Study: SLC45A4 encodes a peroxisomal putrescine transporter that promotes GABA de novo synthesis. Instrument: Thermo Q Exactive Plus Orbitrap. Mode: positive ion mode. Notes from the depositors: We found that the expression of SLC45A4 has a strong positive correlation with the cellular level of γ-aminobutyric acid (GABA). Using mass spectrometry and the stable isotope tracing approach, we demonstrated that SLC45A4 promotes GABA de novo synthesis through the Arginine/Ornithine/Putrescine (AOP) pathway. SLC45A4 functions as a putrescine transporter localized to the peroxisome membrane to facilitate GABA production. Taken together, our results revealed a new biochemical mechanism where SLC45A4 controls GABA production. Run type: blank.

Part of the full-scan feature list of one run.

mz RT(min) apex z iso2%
316.920 0.14 2.5e4 - -
281.929 0.14 2.3e4 - -
229.068 0.15 2.6e4 - -
166.048 0.15 2.3e4 - -
228.159 0.15 2.7e4 - -
245.042 0.15 2.2e4 - -
224.000 0.17 2.8e4 - -
137.025 0.17 2.3e4 - -
196.118 0.17 2.2e4 - -
584.975 0.18 2.5e4 - -
122.964 0.18 2.1e4 - -
157.133 0.18 2.6e4 - -
115.075 0.19 2.4e4 - -
111.055 0.19 2.3e4 - -
228.159 0.20 2.7e4 - -
449.336 0.20 2.6e4 - -
226.072 0.20 2.2e4 - -
142.122 0.21 2.5e4 - -
181.169 0.21 2.2e4 - -
444.931 0.21 3.0e4 - -
344.227 0.21 2.6e4 - -
274.170 0.21 2.4e4 - -
146.081 0.21 2.2e4 - -
249.206 0.22 2.5e4 - -
181.133 0.22 2.2e4 - -
207.077 0.24 2.7e4 - -
122.964 0.24 2.4e4 - -
186.024 0.24 2.3e4 - -
151.011 0.24 2.2e4 - -
172.169 0.24 2.4e4 - -
185.045 0.24 2.3e4 - -
274.935 0.25 2.8e4 - -
229.198 0.25 2.8e4 - -
274.273 0.25 2.7e4 - -
107.120 0.25 3.2e4 - -
155.118 0.25 2.9e4 - -
172.112 0.25 2.7e4 - -
289.292 0.25 2.7e4 - -
114.066 0.26 2.7e4 - -
146.925 0.26 2.5e4 - -
466.979 0.26 2.2e4 - -
199.949 0.27 2.3e4 - -
346.950 0.27 2.3e4 - -
84.912 0.27 2.1e4 - -
196.118 0.27 2.8e4 - -
240.144 0.27 2.5e4 - -
205.998 0.27 2.5e4 - -
225.109 0.28 2.7e4 - -
286.948 0.28 2.6e4 - -
142.122 0.29 2.4e4 - -
229.235 0.30 2.5e4 - -
316.320 0.30 2.4e4 - -
134.081 0.30 2.0e4 - -
381.109 0.31 2.6e4 - -
94.045 0.31 2.6e4 - -
186.185 0.31 2.4e4 - -
179.128 0.32 2.5e4 - -
309.282 0.32 2.4e4 - -
249.978 0.32 2.1e4 - -
371.919 0.32 3.1e4 - -
316.920 0.32 2.5e4 - -
186.112 0.32 2.5e4 - -
184.133 0.32 2.2e4 - -
122.964 0.33 2.6e4 - -
342.238 0.33 2.3e4 - -
344.227 0.33 2.3e4 - -
449.336 0.33 2.2e4 - -
90.977 0.33 2.2e4 - -
315.177 0.33 2.9e4 - -
229.068 0.33 2.6e4 - -
114.066 0.33 2.6e4 - -
224.000 0.33 2.6e4 - -
438.942 0.34 2.7e4 - -
362.927 0.34 2.2e4 - -
216.027 0.35 2.8e4 - -
316.226 0.35 2.8e4 - -
142.122 0.35 2.6e4 - -
157.133 0.35 2.5e4 - -
101.079 0.35 2.3e4 - -
319.895 0.36 3.0e4 - -
337.983 0.36 2.6e4 - -
146.081 0.36 2.5e4 - -
289.292 0.36 2.2e4 - -
453.922 0.36 2.1e4 - -
496.956 0.36 3.8e4 - -
167.106 0.36 3.2e4 - -
505.947 0.36 2.8e4 - -
226.072 0.36 2.6e4 - -
274.170 0.36 2.5e4 - -
405.994 0.37 2.7e4 - -
218.153 0.37 2.6e4 - -
363.227 0.37 2.1e4 - -
244.263 0.38 2.2e4 - -
281.929 0.38 3.0e4 - -
584.975 0.38 2.6e4 - -
107.120 0.39 3.4e4 - -
115.075 0.39 2.7e4 - -
80.050 0.39 2.7e4 - -
526.934 0.39 2.6e4 - -
123.941 0.39 2.3e4 - -
196.118 0.39 2.7e4 - -
286.948 0.40 2.8e4 - -
444.985 0.40 2.7e4 - -
196.004 0.40 2.3e4 - -
94.045 0.41 3.0e4 - -
231.099 0.41 2.9e4 - -
197.960 0.41 2.5e4 - -
229.198 0.41 2.4e4 - -
315.083 0.41 2.4e4 - -
382.968 0.41 2.7e4 - -
102.055 0.42 3.0e4 - -
160.181 0.42 2.3e4 - -
300.113 0.42 2.2e4 - -
133.086 0.43 2.7e4 - -
229.235 0.43 2.7e4 - -
226.047 0.43 2.4e4 - -
83.050 0.44 2.3e4 - -
244.263 0.44 2.1e4 - -
194.153 0.44 2.1e4 - -
179.128 0.44 2.4e4 - -
297.913 0.45 2.5e4 - -
324.201 0.45 2.3e4 - -
218.108 0.45 3.0e4 - -
169.133 0.46 3.2e4 - -
224.000 0.47 2.8e4 - -
207.078 0.47 2.7e4 - -
116.986 0.47 2.6e4 - -
382.968 0.47 2.5e4 - -
270.278 0.48 2.4e4 - -
505.947 0.48 2.4e4 - -
232.936 0.48 2.8e4 - -
204.945 0.48 2.6e4 - -
164.115 0.48 2.5e4 - -
270.977 0.48 2.2e4 - -
155.118 0.48 2.1e4 - -
111.055 0.49 2.7e4 - -
381.109 0.50 2.7e4 - -
201.996 0.50 2.5e4 - -
204.226 0.50 2.4e4 - -
303.977 0.50 2.3e4 - -
225.109 0.50 2.7e4 - -
184.133 0.50 2.4e4 - -
132.065 0.51 2.7e4 - -
239.018 0.51 2.7e4 - -
215.977 0.51 2.1e4 - -
277.083 0.51 3.9e4 - -
508.990 0.51 2.8e4 - -
218.154 0.51 2.4e4 - -
155.106 0.51 2.4e4 - -
80.050 0.52 2.7e4 - -
186.112 0.52 2.3e4 - -
427.990 0.53 3.5e4 - -
228.159 0.53 3.1e4 - -
115.075 0.53 2.8e4 - -
167.964 0.53 2.6e4 - -
274.170 0.53 2.5e4 - -
123.941 0.53 2.3e4 - -
195.044 0.53 2.3e4 - -
152.100 0.53 3.0e4 - -
526.934 0.53 2.7e4 - -
207.078 0.53 2.6e4 - -
172.112 0.53 2.6e4 - -
316.226 0.53 2.5e4 - -
244.263 0.53 2.3e4 - -
201.073 0.53 2.3e4 - -
270.977 0.53 2.2e4 - -
103.087 0.54 2.5e4 - -
340.996 0.54 3.0e4 - -
186.024 0.54 2.4e4 - -
532.160 0.54 2.2e4 - -
382.968 0.55 2.9e4 - -
245.042 0.55 2.7e4 - -
247.968 0.55 2.6e4 - -
249.205 0.55 2.5e4 - -
309.282 0.55 2.4e4 - -
329.243 0.55 2.3e4 - -
232.657 0.55 2.3e4 - -
274.910 0.56 3.1e4 - -
107.120 0.56 3.0e4 - -
114.066 0.56 2.8e4 - -
226.047 0.56 2.2e4 - -
98.060 0.56 2.2e4 - -
172.169 0.56 2.6e4 - -
82.053 0.56 2.5e4 - -
240.027 0.56 2.1e4 - -
444.931 0.57 3.0e4 - -
84.912 0.57 2.2e4 - -
196.118 0.57 2.8e4 - -
300.113 0.57 2.2e4 - -
381.109 0.58 2.5e4 - -
337.983 0.58 2.4e4 - -
239.018 0.59 2.7e4 - -
229.198 0.59 3.0e4 - -
111.055 0.59 2.5e4 - -
346.950 0.59 2.4e4 - -
239.665 0.60 3.3e4 - -
363.954 0.60 2.8e4 - -
185.080 0.60 2.6e4 - -
231.099 0.60 2.5e4 - -
101.079 0.60 2.6e4 - -
